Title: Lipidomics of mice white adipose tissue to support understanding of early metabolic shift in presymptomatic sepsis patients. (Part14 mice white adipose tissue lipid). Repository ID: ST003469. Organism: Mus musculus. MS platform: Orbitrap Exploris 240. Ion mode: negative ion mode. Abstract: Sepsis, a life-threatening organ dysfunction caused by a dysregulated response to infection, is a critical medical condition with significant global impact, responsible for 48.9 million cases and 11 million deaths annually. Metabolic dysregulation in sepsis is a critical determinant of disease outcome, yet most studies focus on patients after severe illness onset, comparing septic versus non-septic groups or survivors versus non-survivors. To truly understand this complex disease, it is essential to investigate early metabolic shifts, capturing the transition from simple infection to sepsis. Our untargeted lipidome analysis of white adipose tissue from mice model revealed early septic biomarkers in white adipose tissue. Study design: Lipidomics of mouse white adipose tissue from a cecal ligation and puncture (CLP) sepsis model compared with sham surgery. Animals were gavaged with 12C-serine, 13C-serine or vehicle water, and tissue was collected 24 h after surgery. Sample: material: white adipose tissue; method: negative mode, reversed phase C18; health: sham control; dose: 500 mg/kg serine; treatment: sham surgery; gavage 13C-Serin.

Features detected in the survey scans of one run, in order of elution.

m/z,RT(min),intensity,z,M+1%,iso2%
225.897,13.76,1.7e5,-,-,-
715.572,13.76,1.6e5,-,-,-
1046.629,13.76,1.6e5,1,61,-
616.224,13.76,1.5e5,-,-,-
722.630,13.77,3.3e5,1,50,-
207.837,13.77,2.7e5,-,-,-
205.840,13.77,2.6e5,-,-,-
941.204,13.77,2.5e5,1,91,95
521.082,13.77,1.9e5,-,-,-
215.868,13.77,1.9e5,-,-,-
968.230,13.77,1.6e5,1,78,76
790.401,13.77,1.5e5,-,-,-
861.183,13.77,1.5e5,1,73,64
781.508,13.77,1.4e5,-,-,-
1032.807,13.77,1.3e5,-,-,-
1217.134,13.78,8.5e5,-,-,-
656.584,13.78,4.2e5,1,40,-
870.667,13.78,2.8e5,-,-,-
739.497,13.78,2.7e5,1,57,58
646.554,13.78,2.3e5,-,-,-
746.569,13.78,1.6e5,-,-,-
257.819,13.78,1.4e5,-,-,-
1193.099,13.78,1.3e5,1,71,-
1153.202,13.78,1.3e5,1,85,89
949.163,13.79,4.4e5,-,-,-
951.162,13.79,4.3e5,1,56,35
219.845,13.79,4.0e5,-,-,-
736.646,13.79,3.8e5,1,49,-
674.568,13.79,3.1e5,1,35,-
775.472,13.79,3.0e5,-,-,-
724.570,13.79,3.0e5,1,38,-
1009.706,13.79,2.3e5,1,97,-
502.137,13.79,2.3e5,-,-,-
790.618,13.79,1.9e5,-,-,-
777.472,13.79,1.8e5,-,-,-
749.526,13.79,1.8e5,-,-,-
504.134,13.79,1.7e5,-,-,-
912.668,13.80,9.9e5,1,71,20
753.513,13.80,4.9e5,1,54,36
789.489,13.80,3.5e5,1,47,89
763.543,13.80,3.3e5,1,53,-
493.242,13.80,3.1e5,-,-,-
492.109,13.80,2.7e5,1,30,110
980.655,13.80,1.5e5,1,73,-
753.637,13.80,1.5e5,-,-,-
664.589,13.81,6.9e5,1,56,-
655.563,13.81,5.8e5,1,32,-
628.544,13.81,4.6e5,1,52,36
732.576,13.81,3.9e5,1,53,-
1039.214,13.81,3.8e5,1,74,83
804.636,13.81,3.5e5,-,-,-
864.670,13.81,2.5e5,-,-,-
654.559,13.81,2.4e5,-,-,-
1323.104,13.81,1.6e5,1,109,94
346.018,13.81,1.5e5,-,-,-
706.560,13.82,9.0e5,-,-,-
922.659,13.82,8.8e5,1,63,21
844.647,13.82,7.5e5,1,56,50
772.586,13.82,7.2e5,1,59,-
793.516,13.82,6.6e5,1,51,17
874.699,13.82,6.1e5,1,62,-
949.670,13.82,4.4e5,2,99,-
724.610,13.82,3.8e5,-,-,-
723.607,13.82,3.6e5,-,-,-
871.669,13.82,2.5e5,1,47,-
939.641,13.82,2.4e5,1,84,63
990.648,13.82,2.2e5,1,58,-
792.596,13.82,1.9e5,-,-,-
567.088,13.82,1.7e5,-,-,-
752.640,13.82,1.5e5,-,-,-
942.687,13.82,1.4e5,-,-,-
707.571,13.83,7.8e5,1,46,-
672.570,13.83,7.8e5,1,57,-
875.145,13.83,7.5e5,1,74,72
773.457,13.83,7.0e5,1,53,66
783.486,13.83,6.9e5,1,64,45
954.641,13.83,4.9e5,1,59,-
808.577,13.83,4.7e5,1,53,-
1145.095,13.83,3.3e5,1,105,97
1017.661,13.83,3.1e5,1,48,-
950.674,13.83,2.8e5,1,33,-
927.677,13.83,2.8e5,1,59,-
1103.250,13.83,2.6e5,1,58,-
809.435,13.83,2.5e5,1,49,94
461.116,13.83,2.1e5,-,-,-
1101.261,13.83,1.9e5,1,99,-
733.612,13.83,1.9e5,-,-,-
721.590,13.83,1.6e5,-,-,-
1192.099,13.83,1.4e5,-,-,-
876.626,13.83,1.4e5,1,59,-
725.605,13.85,8.8e5,-,-,-
726.623,13.85,6.7e5,-,-,-
896.643,13.85,6.0e5,1,57,33
527.447,13.85,5.9e5,1,41,-
794.612,13.85,5.7e5,1,49,28
622.577,13.85,4.2e5,-,-,-
716.596,13.85,3.4e5,1,43,36
1249.217,13.85,2.6e5,1,69,46
743.615,13.85,2.1e5,-,-,-
1247.219,13.85,2.1e5,1,84,-
1265.228,13.85,1.9e5,1,107,-
964.631,13.85,1.5e5,1,46,-
782.610,13.85,1.4e5,-,-,-
1163.218,13.85,1.4e5,-,-,-
833.675,13.86,8.6e5,1,50,15
818.628,13.86,5.5e5,1,71,54
1189.765,13.86,1.3e5,1,102,-
848.616,13.87,8.5e5,1,55,15
662.608,13.87,2.4e5,1,38,-
787.474,13.87,1.8e5,-,-,-
797.502,13.87,1.8e5,-,-,-
1383.871,13.87,1.7e5,1,85,-
807.533,13.87,1.4e5,-,-,-
806.607,13.88,2.8e5,1,55,-
1263.139,13.88,2.2e5,1,124,-
736.609,13.88,1.7e5,-,-,-
916.606,13.88,1.4e5,-,-,-
707.595,13.89,7.9e5,-,-,-
779.492,13.89,2.3e5,-,-,-
769.462,13.89,2.0e5,-,-,-
789.520,13.89,1.9e5,-,-,-
871.690,13.90,5.3e5,-,-,-
788.602,13.90,5.0e5,1,61,-
737.606,13.90,3.9e5,1,75,-
713.587,13.90,1.6e5,-,-,-
890.589,13.90,1.6e5,1,56,-
809.502,13.90,1.3e5,-,-,-
710.586,13.91,9.7e5,-,-,-
664.588,13.91,5.4e5,1,55,-
886.700,13.91,4.4e5,1,52,-
674.608,13.91,3.1e5,1,42,-
1093.221,13.91,2.3e5,1,81,-
1396.207,13.91,1.9e5,-,-,-
299.002,13.91,1.8e5,-,-,-
876.670,13.91,1.6e5,-,-,-
203.087,13.92,7.4e5,-,-,-
876.145,13.92,4.5e5,-,-,-
877.144,13.92,4.4e5,-,-,-
900.714,13.92,3.0e5,1,66,-
970.193,13.92,3.0e5,-,-,-
1169.239,13.92,2.5e5,1,102,-
1386.173,13.92,2.3e5,1,99,-
1039.232,13.92,2.2e5,-,-,-
1261.284,13.92,1.9e5,1,103,67
1091.222,13.92,1.7e5,-,-,-
1037.235,13.92,1.7e5,1,102,-
939.684,13.92,1.6e5,-,-,-
225.025,13.93,9.4e5,-,-,-
387.097,13.93,7.6e5,1,35,15
240.059,13.93,7.1e5,1,15,-
241.056,13.93,6.3e5,-,-,-
824.615,13.93,5.2e5,1,49,16
1273.305,13.93,4.9e5,1,101,-
951.233,13.93,4.0e5,1,62,68
298.047,13.93,3.6e5,-,-,-
1397.211,13.93,3.3e5,1,73,59
1097.201,13.93,3.3e5,1,98,90
203.074,13.93,2.3e5,-,-,-
1027.250,13.93,2.0e5,-,-,-
1103.252,13.93,1.9e5,-,-,-
1359.303,13.93,1.8e5,1,108,-
201.071,13.93,1.6e5,-,-,-
877.212,13.93,1.6e5,-,-,-
1375.188,13.93,1.6e5,1,76,-
835.646,13.93,1.6e5,1,60,-
913.664,13.94,6.7e5,1,56,20
567.088,13.94,6.6e5,1,53,36
872.686,13.94,5.7e5,1,53,-
848.636,13.94,4.8e5,1,74,22
1388.173,13.94,3.1e5,1,114,68
1364.140,13.94,3.0e5,1,74,85
981.651,13.94,2.6e5,1,54,-
521.082,13.94,2.3e5,-,-,-
1362.142,13.94,2.1e5,1,61,-
299.044,13.94,2.0e5,-,-,-
1153.191,13.94,1.6e5,-,-,-
1325.183,13.94,1.5e5,-,-,-
1102.257,13.94,1.4e5,-,-,-
862.658,13.95,1.6e5,1,50,-
1204.179,13.96,6.4e5,1,79,58
941.657,13.96,6.2e5,1,54,53
896.638,13.96,3.8e5,-,-,-
858.622,13.96,3.8e5,1,57,-
748.645,13.96,2.5e5,-,-,-
968.673,13.96,2.2e5,-,-,-
1212.220,13.96,1.9e5,1,93,97
1194.162,13.98,6.3e5,1,72,66
858.668,13.98,5.2e5,1,51,15
1203.178,13.98,5.0e5,-,-,-
1192.163,13.98,4.2e5,1,89,-
1184.268,13.98,3.8e5,1,93,53
1202.191,13.98,3.4e5,-,-,-
1183.267,13.98,2.9e5,-,-,-
1184.133,13.98,2.5e5,-,-,-
1019.673,13.98,2.2e5,1,62,-
1278.102,13.99,4.0e5,1,117,89
874.651,13.99,3.3e5,1,63,-
788.377,13.99,2.7e5,1,42,108
717.548,13.99,2.1e5,-,-,-
798.405,13.99,1.7e5,-,-,-
903.716,14.00,2.4e5,1,55,-
806.607,14.00,1.5e5,-,-,-
219.845,14.01,3.8e5,-,-,-
699.631,14.01,2.3e5,-,-,-
1157.167,14.02,7.9e5,1,108,-
924.670,14.02,4.2e5,1,67,22
875.690,14.02,3.5e5,1,63,-
771.646,14.02,3.5e5,1,51,-
688.602,14.02,1.7e5,-,-,-
1180.176,14.02,1.6e5,-,-,-
797.540,14.02,1.5e5,1,48,-
807.569,14.02,1.3e5,1,59,-
461.116,14.03,9.7e5,1,37,25
856.688,14.03,5.6e5,1,48,-
507.121,14.03,4.3e5,1,37,27
877.144,14.03,2.8e5,-,-,-
261.892,14.03,2.8e5,-,-,-
1233.258,14.03,2.6e5,1,119,-
666.604,14.03,2.2e5,1,55,-
229.921,14.03,1.9e5,-,-,-
995.077,14.03,1.4e5,1,80,75
1301.243,14.03,1.4e5,1,122,-
637.589,14.04,9.7e5,1,38,9
822.643,14.04,8.2e5,1,45,10
705.576,14.04,6.8e5,1,49,-
708.577,14.04,4.8e5,-,-,-
846.661,14.04,2.8e5,-,-,-
492.109,14.04,2.5e5,-,-,-
719.448,14.04,1.7e5,-,-,-
209.834,14.04,1.3e5,-,-,-
820.643,14.05,7.2e5,1,42,-
654.579,14.05,5.6e5,1,36,-
207.837,14.05,4.2e5,-,-,-
657.578,14.05,4.1e5,1,44,-
898.657,14.05,4.1e5,1,63,-
630.560,14.05,4.0e5,-,-,-
627.559,14.05,3.5e5,-,-,-
205.840,14.05,3.4e5,-,-,-
1206.262,14.05,2.9e5,-,-,-
221.842,14.05,2.9e5,-,-,-
494.106,14.05,2.6e5,-,-,-
502.137,14.05,2.3e5,1,44,57
1267.225,14.05,2.3e5,1,62,-
215.868,14.05,2.1e5,-,-,-
263.889,14.05,2.0e5,-,-,-
225.897,14.05,1.8e5,-,-,-
217.866,14.05,1.7e5,-,-,-
626.547,14.05,1.6e5,-,-,-
582.880,14.05,1.5e5,-,-,-
219.892,14.05,1.5e5,-,-,-
257.819,14.05,1.5e5,-,-,-
255.822,14.05,1.4e5,-,-,-
1170.237,14.05,1.3e5,1,84,-
790.493,14.06,9.8e5,-,-,-
804.635,14.06,8.2e5,1,51,-
723.604,14.06,7.1e5,-,-,-
775.474,14.06,4.6e5,1,49,88
221.025,14.06,4.5e5,-,-,-
789.144,14.06,4.4e5,1,66,52
753.638,14.06,3.9e5,-,-,-
824.611,14.06,3.9e5,1,58,-
734.589,14.06,3.8e5,1,26,-
785.503,14.06,3.5e5,-,-,-
847.660,14.06,3.1e5,1,67,-
377.272,14.06,1.6e5,-,-,-
779.527,14.06,1.5e5,-,-,-
239.903,14.06,1.5e5,-,-,-
394.891,14.06,1.5e5,-,-,-
763.541,14.07,8.4e5,1,56,-
650.608,14.07,5.7e5,1,48,-
310.931,14.07,5.0e5,-,-,-
304.914,14.07,4.2e5,-,-,-
421.226,14.07,3.6e5,-,-,-
226.966,14.07,3.2e5,-,-,-
316.948,14.07,2.9e5,-,-,-
795.532,14.07,2.8e5,-,-,-
288.936,14.07,2.6e5,-,-,-
749.639,14.07,2.6e5,-,-,-
446.905,14.07,2.6e5,-,-,-
514.893,14.07,2.4e5,-,-,-
674.585,14.07,2.2e5,-,-,-
508.876,14.07,1.9e5,-,-,-
581.526,14.07,1.8e5,-,-,-
362.940,14.07,1.7e5,-,-,-
294.953,14.07,1.6e5,-,-,-
719.563,14.07,1.4e5,-,-,-
242.943,14.08,7.9e5,-,-,-
668.575,14.08,6.0e5,1,64,-
695.594,14.08,5.4e5,-,-,-
670.602,14.08,3.9e5,-,-,-
730.575,14.08,3.3e5,-,-,-
746.591,14.08,2.9e5,1,67,-
440.888,14.08,2.4e5,-,-,-
1415.152,14.08,1.8e5,-,-,-
452.922,14.08,1.6e5,-,-,-
724.645,14.10,9.5e5,1,58,-
248.960,14.10,7.4e5,-,-,-
378.918,14.10,6.4e5,-,-,-
692.620,14.10,4.5e5,1,56,-
823.450,14.10,4.0e5,1,59,-
792.630,14.10,3.5e5,1,48,-
741.637,14.10,3.1e5,-,-,-
812.617,14.10,3.0e5,1,35,-
912.669,14.10,2.5e5,-,-,-
699.619,14.10,2.2e5,-,-,-
576.863,14.10,1.6e5,-,-,-
372.901,14.10,1.3e5,-,-,-
802.625,14.11,9.1e5,1,56,-
766.572,14.11,6.6e5,1,41,26
747.627,14.11,6.1e5,1,57,-
792.577,14.11,3.8e5,1,44,-
875.517,14.11,3.8e5,1,54,-
900.668,14.11,3.7e5,1,76,-
756.590,14.11,3.7e5,1,45,-
760.575,14.11,3.2e5,1,58,-
1369.149,14.11,2.7e5,1,77,44
1380.137,14.11,2.6e5,1,54,-
203.074,14.11,2.6e5,-,-,-
642.559,14.11,2.4e5,-,-,-
826.450,14.11,2.3e5,1,78,-
201.071,14.11,2.2e5,-,-,-
860.563,14.11,1.5e5,-,-,-
1372.233,14.12,8.2e5,1,81,53
844.590,14.12,6.2e5,1,48,-
1362.203,14.12,6.1e5,1,93,79
203.087,14.12,5.6e5,-,-,-
838.573,14.12,4.3e5,1,62,-
1098.202,14.12,4.0e5,1,86,50
1097.201,14.12,3.2e5,-,-,-
742.534,14.12,1.7e5,-,-,-
1148.095,14.12,1.6e5,-,-,-
943.505,14.12,1.4e5,-,-,-
1218.135,14.13,7.5e5,-,-,-
962.684,14.13,6.0e5,1,62,-
1220.133,14.13,5.5e5,1,66,-
1354.193,14.13,2.8e5,1,108,-
1189.245,14.13,2.6e5,1,75,-
720.575,14.13,2.5e5,-,-,-
1347.220,14.13,2.4e5,-,-,-
1188.251,14.13,1.9e5,-,-,-
1265.226,14.13,1.5e5,1,112,-
1146.095,14.13,1.4e5,-,-,-
722.630,14.14,9.3e5,1,54,-
752.637,14.14,5.6e5,-,-,-
1307.184,14.14,3.9e5,-,-,-
1310.184,14.14,3.6e5,-,-,-
695.576,14.14,2.8e5,1,59,-
910.658,14.14,2.8e5,1,64,-
796.627,14.14,2.3e5,-,-,-
796.576,14.14,1.9e5,-,-,-
638.598,14.14,1.5e5,-,-,-
750.625,14.15,8.5e5,1,64,-
1086.129,14.15,7.8e5,1,104,68
790.617,14.15,4.3e5,1,52,-
818.612,14.15,4.0e5,1,52,-
667.533,14.15,3.2e5,-,-,-
728.642,14.15,3.2e5,1,53,-
771.487,14.15,2.9e5,1,77,-
740.595,14.15,2.7e5,1,71,-
847.692,14.15,2.7e5,-,-,-
781.515,14.15,2.6e5,1,59,-
767.615,14.15,2.6e5,1,41,-
1252.214,14.15,2.6e5,-,-,-
832.643,14.15,2.4e5,1,54,-
761.458,14.15,2.1e5,-,-,-
875.701,14.15,1.7e5,-,-,-
742.604,14.15,1.6e5,-,-,-
763.457,14.15,1.3e5,-,-,-
1206.261,14.16,6.5e5,1,98,81
1205.261,14.16,5.2e5,-,-,-
836.616,14.16,2.1e5,-,-,-
739.622,14.16,1.8e5,-,-,-
900.715,14.17,8.7e5,1,58,21
885.705,14.17,4.0e5,1,62,-
724.603,14.17,3.7e5,-,-,-
732.590,14.17,2.4e5,1,43,-
968.703,14.17,1.7e5,-,-,-
1147.095,14.17,1.5e5,-,-,-
734.630,14.18,8.8e5,1,51,27
930.641,14.18,5.5e5,1,51,21
998.629,14.18,2.1e5,1,63,-
982.671,14.19,2.5e5,-,-,-
1439.164,14.19,1.7e5,1,84,71
1063.653,14.19,1.6e5,1,76,-
387.097,14.21,8.1e5,1,32,23
1400.184,14.21,7.6e5,-,-,-
225.025,14.21,7.6e5,-,-,-
240.058,14.21,5.3e5,-,-,-
241.057,14.21,3.9e5,-,-,-
1025.250,14.21,3.8e5,1,80,84
995.665,14.21,3.7e5,1,73,22
1347.324,14.21,3.6e5,1,119,95
298.047,14.21,2.2e5,-,-,-
1099.272,14.21,2.2e5,1,92,97
876.683,14.21,2.1e5,1,44,-
1322.534,14.21,2.0e5,-,-,-
1470.228,14.21,2.0e5,1,108,-
1434.319,14.21,1.9e5,1,111,108
1449.207,14.21,1.8e5,-,-,-
1460.200,14.21,1.8e5,1,116,-
